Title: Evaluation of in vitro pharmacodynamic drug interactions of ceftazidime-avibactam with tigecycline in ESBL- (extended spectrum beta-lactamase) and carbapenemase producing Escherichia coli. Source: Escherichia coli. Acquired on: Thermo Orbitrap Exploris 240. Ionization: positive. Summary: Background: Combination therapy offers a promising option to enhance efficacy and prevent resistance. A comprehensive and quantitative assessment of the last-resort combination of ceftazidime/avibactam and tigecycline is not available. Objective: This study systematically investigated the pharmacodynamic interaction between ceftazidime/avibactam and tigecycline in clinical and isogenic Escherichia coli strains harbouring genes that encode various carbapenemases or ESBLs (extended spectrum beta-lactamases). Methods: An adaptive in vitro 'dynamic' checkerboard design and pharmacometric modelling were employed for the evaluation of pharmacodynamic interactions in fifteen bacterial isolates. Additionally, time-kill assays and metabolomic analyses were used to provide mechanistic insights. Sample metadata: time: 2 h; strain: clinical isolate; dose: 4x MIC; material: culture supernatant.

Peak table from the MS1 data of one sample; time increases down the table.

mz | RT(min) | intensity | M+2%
149.027 | 9.41 | 8.7e5 | -
439.193 | 9.41 | 7.1e5 | -
408.185 | 9.41 | 6.1e5 | -
386.203 | 9.43 | 1.8e6 | -
188.035 | 9.43 | 6.4e5 | -
393.249 | 9.44 | 3.1e6 | -
287.148 | 9.44 | 9.3e5 | 14
75.026 | 9.44 | 5.9e5 | -
467.261 | 9.46 | 9.8e5 | -
118.086 | 9.47 | 7.9e6 | -
198.124 | 9.47 | 8.0e5 | -
70.065 | 9.49 | 7.6e6 | -
304.150 | 9.49 | 1.5e6 | -
456.318 | 9.49 | 9.5e5 | -
279.145 | 9.50 | 4.5e6 | -
345.177 | 9.50 | 2.7e6 | -
325.150 | 9.50 | 7.9e5 | -
487.239 | 9.50 | 7.6e5 | -
476.282 | 9.50 | 6.4e5 | -
269.110 | 9.52 | 8.5e5 | -
440.225 | 9.53 | 1.8e6 | 25
183.113 | 9.53 | 1.3e6 | -
222.076 | 9.53 | 9.9e5 | -
261.090 | 9.55 | 5.8e6 | 4
150.058 | 9.55 | 4.7e6 | -
375.169 | 9.55 | 6.9e5 | -
475.239 | 9.56 | 2.0e6 | -
431.213 | 9.56 | 1.7e6 | -
487.203 | 9.56 | 9.9e5 | -
642.308 | 9.56 | 9.7e5 | -
315.177 | 9.56 | 8.3e5 | -
365.105 | 9.56 | 6.7e5 | -
244.129 | 9.58 | 5.1e6 | -
72.081 | 9.58 | 4.8e6 | -
465.201 | 9.58 | 4.3e6 | 5
449.214 | 9.58 | 3.4e6 | -
189.123 | 9.58 | 2.4e6 | -
373.255 | 9.58 | 2.2e6 | -
302.182 | 9.58 | 1.7e6 | -
459.244 | 9.58 | 9.3e5 | -
495.256 | 9.58 | 7.9e5 | -
315.068 | 9.58 | 7.2e5 | -
276.155 | 9.58 | 6.1e5 | -
104.053 | 9.58 | 5.8e5 | -
86.096 | 9.60 | 6.9e6 | -
558.287 | 9.60 | 3.0e6 | 5
180.086 | 9.60 | 2.3e6 | -
362.192 | 9.60 | 1.5e6 | -
506.297 | 9.60 | 1.1e6 | -
736.361 | 9.63 | 2.9e6 | 10
303.129 | 9.63 | 9.2e5 | -
543.276 | 9.63 | 9.0e5 | -
253.093 | 9.63 | 6.5e5 | -
265.085 | 9.64 | 1.2e6 | -
301.082 | 9.66 | 1.7e6 | -
104.053 | 9.66 | 6.3e5 | -
239.102 | 9.67 | 2.9e6 | -
355.197 | 9.67 | 2.1e6 | -
488.234 | 9.67 | 1.1e6 | -
416.214 | 9.67 | 1.0e6 | -
536.238 | 9.67 | 9.8e5 | -
289.150 | 9.67 | 8.4e5 | -
380.148 | 9.67 | 8.2e5 | -
656.324 | 9.69 | 8.5e5 | -
76.039 | 9.70 | 2.3e6 | -
120.081 | 9.70 | 2.0e6 | -
416.286 | 9.70 | 6.3e5 | -
704.393 | 9.70 | 5.8e5 | -
72.081 | 9.72 | 5.0e6 | -
378.094 | 9.72 | 5.8e5 | -
90.055 | 9.73 | 5.9e6 | -
318.166 | 9.73 | 2.4e6 | -
244.165 | 9.73 | 1.8e6 | -
575.303 | 9.73 | 9.4e5 | -
501.314 | 9.73 | 8.9e5 | -
342.165 | 9.73 | 6.6e5 | -
259.142 | 9.75 | 1.5e6 | -
267.108 | 9.75 | 1.3e6 | 19
241.118 | 9.75 | 1.2e6 | -
155.093 | 9.75 | 7.4e5 | -
560.303 | 9.75 | 6.0e5 | -
123.085 | 9.77 | 3.5e6 | -
203.114 | 9.77 | 2.0e6 | -
133.105 | 9.77 | 1.3e6 | -
206.102 | 9.77 | 1.2e6 | -
430.193 | 9.77 | 7.3e5 | -
328.198 | 9.78 | 1.9e6 | -
331.172 | 9.78 | 1.9e6 | -
311.135 | 9.78 | 1.0e6 | -
392.190 | 9.78 | 6.2e5 | -
287.171 | 9.80 | 4.3e6 | -
357.188 | 9.80 | 2.6e6 | -
553.800 | 9.80 | 2.4e6 | -
536.318 | 9.80 | 1.7e6 | -
269.150 | 9.80 | 1.0e6 | -
301.150 | 9.80 | 8.9e5 | -
386.253 | 9.80 | 8.7e5 | -
630.308 | 9.80 | 6.9e5 | -
511.250 | 9.81 | 4.2e6 | -
288.203 | 9.81 | 4.1e6 | -
303.166 | 9.81 | 1.8e6 | -
626.313 | 9.81 | 1.4e6 | -
598.319 | 9.81 | 1.3e6 | -
274.140 | 9.81 | 1.3e6 | -
427.182 | 9.81 | 1.1e6 | -
243.145 | 9.81 | 1.1e6 | -
404.192 | 9.81 | 6.7e5 | -
412.219 | 9.81 | 6.0e5 | -
246.145 | 9.83 | 3.0e6 | -
203.102 | 9.83 | 2.5e6 | 6
304.150 | 9.83 | 1.7e6 | -
193.630 | 9.83 | 7.0e5 | -
129.066 | 9.83 | 6.3e5 | -
465.201 | 9.84 | 2.5e6 | -
617.361 | 9.84 | 8.1e5 | -
616.293 | 9.86 | 1.3e6 | -
90.055 | 9.87 | 5.6e6 | -
286.143 | 9.87 | 8.8e5 | -
233.149 | 9.87 | 6.8e5 | -
265.085 | 9.89 | 3.5e6 | 5
298.187 | 9.90 | 2.3e6 | -
370.158 | 9.90 | 1.4e6 | -
275.124 | 9.90 | 8.8e5 | -
261.144 | 9.90 | 8.2e5 | -
410.192 | 9.90 | 8.1e5 | -
473.187 | 9.90 | 7.8e5 | -
287.135 | 9.90 | 7.3e5 | -
122.078 | 9.90 | 5.8e5 | -
376.171 | 9.92 | 3.7e6 | -
274.176 | 9.92 | 1.1e6 | -
100.076 | 9.92 | 9.2e5 | -
233.113 | 9.93 | 4.8e6 | -
468.208 | 9.93 | 1.8e6 | -
287.148 | 9.93 | 1.5e6 | -
437.250 | 9.93 | 1.1e6 | -
274.187 | 9.93 | 9.5e5 | -
325.150 | 9.93 | 5.7e5 | -
150.058 | 9.95 | 4.8e6 | -
390.187 | 9.95 | 3.6e6 | -
483.256 | 9.95 | 2.0e6 | -
269.151 | 9.95 | 1.4e6 | -
175.108 | 9.95 | 1.2e6 | -
271.168 | 9.95 | 1.1e6 | -
186.124 | 9.97 | 4.3e6 | -
76.039 | 9.97 | 2.9e6 | -
408.176 | 9.97 | 2.5e6 | -
161.092 | 9.97 | 2.2e6 | -
488.307 | 9.97 | 8.3e5 | -
423.260 | 9.98 | 6.3e6 | 4
269.170 | 9.98 | 1.7e6 | -
271.165 | 9.98 | 7.8e5 | -
293.113 | 9.98 | 6.1e5 | -
269.173 | 9.98 | 6.0e5 | -
148.060 | 10.01 | 2.2e6 | -
170.092 | 10.01 | 2.1e6 | -
260.197 | 10.01 | 9.0e5 | -
533.232 | 10.01 | 5.9e5 | -
72.081 | 10.03 | 5.4e6 | -
284.171 | 10.03 | 1.9e6 | 12
247.137 | 10.03 | 1.6e6 | -
594.298 | 10.03 | 6.8e5 | -
269.111 | 10.04 | 3.8e6 | -
248.126 | 10.04 | 1.9e6 | -
72.079 | 10.04 | 1.2e6 | -
229.118 | 10.04 | 9.8e5 | -
258.156 | 10.04 | 7.2e5 | -
285.084 | 10.04 | 6.7e5 | -
493.250 | 10.06 | 6.4e6 | 4
580.282 | 10.06 | 1.3e6 | 65
537.219 | 10.06 | 1.2e6 | -
515.232 | 10.06 | 7.8e5 | -
446.297 | 10.07 | 3.1e6 | -
356.142 | 10.07 | 6.4e5 | -
90.055 | 10.09 | 5.1e6 | -
334.161 | 10.09 | 4.2e6 | -
269.113 | 10.09 | 3.2e6 | -
624.298 | 10.09 | 6.1e5 | -
291.097 | 10.10 | 4.7e6 | -
475.239 | 10.10 | 3.1e6 | -
190.118 | 10.10 | 2.3e6 | -
244.165 | 10.10 | 7.0e5 | -
414.209 | 10.12 | 1.1e6 | -
458.297 | 10.12 | 7.0e5 | -
304.150 | 10.13 | 7.1e5 | -
118.086 | 10.15 | 7.7e6 | -
150.058 | 10.15 | 4.7e6 | -
751.372 | 10.15 | 1.4e6 | -
398.169 | 10.15 | 7.1e5 | -
179.128 | 10.17 | 2.5e6 | -
388.135 | 10.17 | 1.1e6 | -
110.057 | 10.17 | 9.8e5 | -
358.246 | 10.17 | 7.0e5 | -
106.050 | 10.18 | 2.1e6 | -
60.044 | 10.18 | 6.4e5 | -
437.250 | 10.18 | 6.2e5 | -
587.260 | 10.20 | 1.5e6 | -
561.798 | 10.20 | 1.2e6 | -
569.275 | 10.20 | 1.1e6 | -
270.181 | 10.21 | 3.5e6 | -
191.102 | 10.21 | 3.1e6 | -
345.249 | 10.21 | 2.2e6 | -
457.240 | 10.21 | 1.8e6 | -
387.271 | 10.21 | 7.9e5 | -
410.155 | 10.21 | 7.1e5 | -
354.213 | 10.21 | 6.6e5 | -
110.071 | 10.21 | 6.3e5 | -
568.272 | 10.24 | 4.5e6 | -
291.142 | 10.24 | 2.4e6 | -
269.153 | 10.24 | 2.0e6 | -
346.054 | 10.24 | 1.5e6 | -
331.161 | 10.24 | 9.0e5 | -
390.187 | 10.26 | 2.3e6 | -
269.170 | 10.26 | 2.0e6 | -
272.135 | 10.29 | 3.7e6 | -
251.150 | 10.29 | 3.3e6 | -
270.158 | 10.29 | 3.2e6 | 9
156.077 | 10.29 | 2.9e6 | -
412.184 | 10.29 | 1.1e6 | -
110.071 | 10.29 | 6.9e5 | -
329.182 | 10.29 | 6.2e5 | -
67.291 | 10.29 | 5.9e5 | -
150.058 | 10.30 | 4.8e6 | -
568.260 | 10.30 | 8.1e5 | -
247.120 | 10.30 | 6.7e5 | -
513.266 | 10.30 | 6.0e5 | -
245.104 | 10.32 | 2.2e6 | -
555.229 | 10.32 | 1.7e6 | -
118.086 | 10.34 | 7.7e6 | -
70.065 | 10.34 | 6.2e6 | -
502.250 | 10.34 | 4.1e6 | -
246.110 | 10.34 | 2.1e6 | -
515.282 | 10.34 | 1.7e6 | -
516.313 | 10.34 | 1.6e6 | -
591.297 | 10.34 | 1.2e6 | -
74.060 | 10.34 | 9.0e5 | -
106.050 | 10.34 | 8.8e5 | -
343.172 | 10.34 | 5.9e5 | -
489.218 | 10.35 | 3.1e6 | -
578.266 | 10.35 | 3.0e6 | -
267.095 | 10.35 | 1.6e6 | -
755.355 | 10.35 | 1.1e6 | -
187.108 | 10.35 | 6.7e5 | -
61.279 | 10.35 | 6.2e5 | -
70.064 | 10.37 | 1.8e6 | -
536.307 | 10.37 | 1.3e6 | -
356.142 | 10.37 | 1.0e6 | -
526.342 | 10.37 | 7.5e5 | -
148.060 | 10.37 | 6.1e5 | -
475.239 | 10.38 | 1.5e6 | -
604.281 | 10.38 | 9.5e5 | -
428.210 | 10.38 | 6.6e5 | -
420.185 | 10.40 | 6.9e5 | -
256.165 | 10.41 | 2.8e6 | -
199.082 | 10.41 | 7.0e5 | -
361.171 | 10.41 | 6.9e5 | -
525.339 | 10.43 | 2.5e6 | -
323.184 | 10.43 | 1.7e6 | -
247.129 | 10.43 | 1.6e6 | -
304.299 | 10.43 | 1.2e6 | -
318.166 | 10.43 | 9.7e5 | -
365.218 | 10.43 | 7.4e5 | -
186.123 | 10.43 | 6.2e5 | -
409.255 | 10.43 | 6.2e5 | -
586.282 | 10.44 | 3.5e6 | 5
428.286 | 10.44 | 1.1e6 | -
485.235 | 10.44 | 7.6e5 | -
411.235 | 10.44 | 7.1e5 | -
244.129 | 10.46 | 4.4e6 | -
227.655 | 10.46 | 1.5e6 | -
258.156 | 10.46 | 1.1e6 | -
561.798 | 10.46 | 8.6e5 | -
168.077 | 10.48 | 5.3e6 | -
372.187 | 10.48 | 1.2e6 | -
460.233 | 10.48 | 8.9e5 | -
384.187 | 10.49 | 3.2e6 | -
229.129 | 10.49 | 2.1e6 | -
244.165 | 10.49 | 8.8e5 | -
506.224 | 10.49 | 6.8e5 | -
86.096 | 10.51 | 6.7e6 | -
227.102 | 10.51 | 2.9e6 | -
467.261 | 10.51 | 1.6e6 | -
293.113 | 10.52 | 1.4e6 | -
343.234 | 10.52 | 1.2e6 | -
230.150 | 10.52 | 1.0e6 | -
332.331 | 10.54 | 1.6e6 | -
520.276 | 10.54 | 1.1e6 | -
359.265 | 10.54 | 8.5e5 | -
230.113 | 10.54 | 7.5e5 | -
90.055 | 10.55 | 5.1e6 | -
147.076 | 10.55 | 3.7e6 | -
237.090 | 10.55 | 1.6e6 | -
275.135 | 10.55 | 8.1e5 | -
346.161 | 10.55 | 6.8e5 | -
582.315 | 10.55 | 6.5e5 | -
104.070 | 10.57 | 3.7e6 | -
120.081 | 10.57 | 1.6e6 | -
511.323 | 10.57 | 9.2e5 | -
458.297 | 10.57 | 8.7e5 | -
414.198 | 10.60 | 1.2e6 | -
581.814 | 10.60 | 1.1e6 | -
556.272 | 10.60 | 8.7e5 | -
358.172 | 10.60 | 5.9e5 | -
562.271 | 10.61 | 1.2e6 | -
612.298 | 10.61 | 7.1e5 | -
90.055 | 10.63 | 4.3e6 | -
104.070 | 10.63 | 3.5e6 | -
345.224 | 10.63 | 1.9e6 | -
289.200 | 10.68 | 4.9e6 | 7
288.192 | 10.68 | 1.6e6 | -
322.199 | 10.68 | 6.2e5 | -
150.058 | 10.69 | 5.1e6 | -
72.081 | 10.69 | 3.9e6 | -
120.081 | 10.69 | 1.7e6 | -
323.184 | 10.69 | 1.5e6 | -
70.064 | 10.69 | 1.2e6 | -
609.382 | 10.69 | 7.7e5 | -
575.398 | 10.71 | 1.4e6 | -
72.051 | 10.71 | 6.5e5 | -
310.184 | 10.72 | 8.0e5 | -
159.076 | 10.74 | 4.3e6 | -
288.194 | 10.74 | 2.4e6 | 18
272.135 | 10.74 | 1.1e6 | -
362.155 | 10.74 | 9.6e5 | -
176.103 | 10.75 | 6.2e6 | -
203.150 | 10.75 | 2.6e6 | -
288.193 | 10.75 | 2.2e6 | -
189.087 | 10.75 | 1.6e6 | -
260.187 | 10.75 | 8.0e5 | -
198.085 | 10.75 | 6.5e5 | -
288.216 | 10.77 | 1.1e6 | -
376.171 | 10.77 | 7.5e5 | -
186.622 | 10.77 | 5.9e5 | -
90.055 | 10.78 | 4.2e6 | -
274.187 | 10.78 | 3.7e6 | -
603.334 | 10.78 | 3.5e6 | 7
288.211 | 10.78 | 2.1e6 | -
467.261 | 10.78 | 8.3e5 | -
259.212 | 10.78 | 6.2e5 | -
519.386 | 10.80 | 1.1e6 | -
72.081 | 10.81 | 4.0e6 | -
120.081 | 10.81 | 1.5e6 | -
282.179 | 10.81 | 7.0e5 | -
372.237 | 10.83 | 8.8e5 | -
150.058 | 10.84 | 4.3e6 | -
428.261 | 10.84 | 1.8e6 | -
275.191 | 10.84 | 7.2e5 | -
84.044 | 10.86 | 6.6e6 | -
330.177 | 10.86 | 1.7e6 | -
403.230 | 10.86 | 1.4e6 | -
414.198 | 10.86 | 1.1e6 | -
359.240 | 10.86 | 8.6e5 | -
744.351 | 10.86 | 6.9e5 | -
289.113 | 10.86 | 6.7e5 | -
562.271 | 10.86 | 6.3e5 | -
388.099 | 10.86 | 5.7e5 | -
457.240 | 10.88 | 5.1e6 | 3
346.183 | 10.88 | 1.6e6 | -
290.134 | 10.88 | 5.9e5 | -
228.418 | 10.88 | 5.8e5 | -
267.101 | 10.91 | 4.5e6 | 7
70.065 | 10.91 | 4.1e6 | -
343.172 | 10.91 | 2.5e6 | -
375.224 | 10.91 | 2.0e6 | -
290.210 | 10.91 | 9.9e5 | -
218.125 | 10.92 | 4.1e6 | -
556.319 | 10.92 | 1.3e6 | -
297.108 | 10.92 | 1.3e6 | -
85.028 | 10.92 | 1.0e6 | -
131.034 | 10.94 | 1.4e6 | -
153.077 | 10.95 | 1.6e6 | -
476.282 | 10.95 | 1.4e6 | -
148.064 | 10.97 | 3.7e6 | 18
260.187 | 10.97 | 1.9e6 | -
148.066 | 10.97 | 1.3e6 | -
295.178 | 10.97 | 9.2e5 | -
148.084 | 10.97 | 8.4e5 | -
228.417 | 10.97 | 8.1e5 | -
129.102 | 10.98 | 1.8e6 | -
84.081 | 10.98 | 1.2e6 | -
277.155 | 10.98 | 6.3e5 | -
243.170 | 11.00 | 5.0e6 | -
261.194 | 11.00 | 3.7e6 | -
519.386 | 11.00 | 2.1e6 | -
244.129 | 11.00 | 1.9e6 | -
288.120 | 11.00 | 1.8e6 | -
84.079 | 11.00 | 1.6e6 | -
282.179 | 11.00 | 1.2e6 | -
502.298 | 11.00 | 9.9e5 | -
84.080 | 11.00 | 8.6e5 | -
65.050 | 11.00 | 8.4e5 | -
177.087 | 11.03 | 1.7e6 | -
299.100 | 11.03 | 1.6e6 | -
456.208 | 11.03 | 1.1e6 | -
361.701 | 11.03 | 1.0e6 | -
217.154 | 11.03 | 8.3e5 | -
748.372 | 11.03 | 7.5e5 | -
528.313 | 11.05 | 5.8e6 | 4
499.298 | 11.05 | 4.5e6 | -
72.081 | 11.05 | 3.7e6 | -
376.171 | 11.05 | 1.7e6 | -
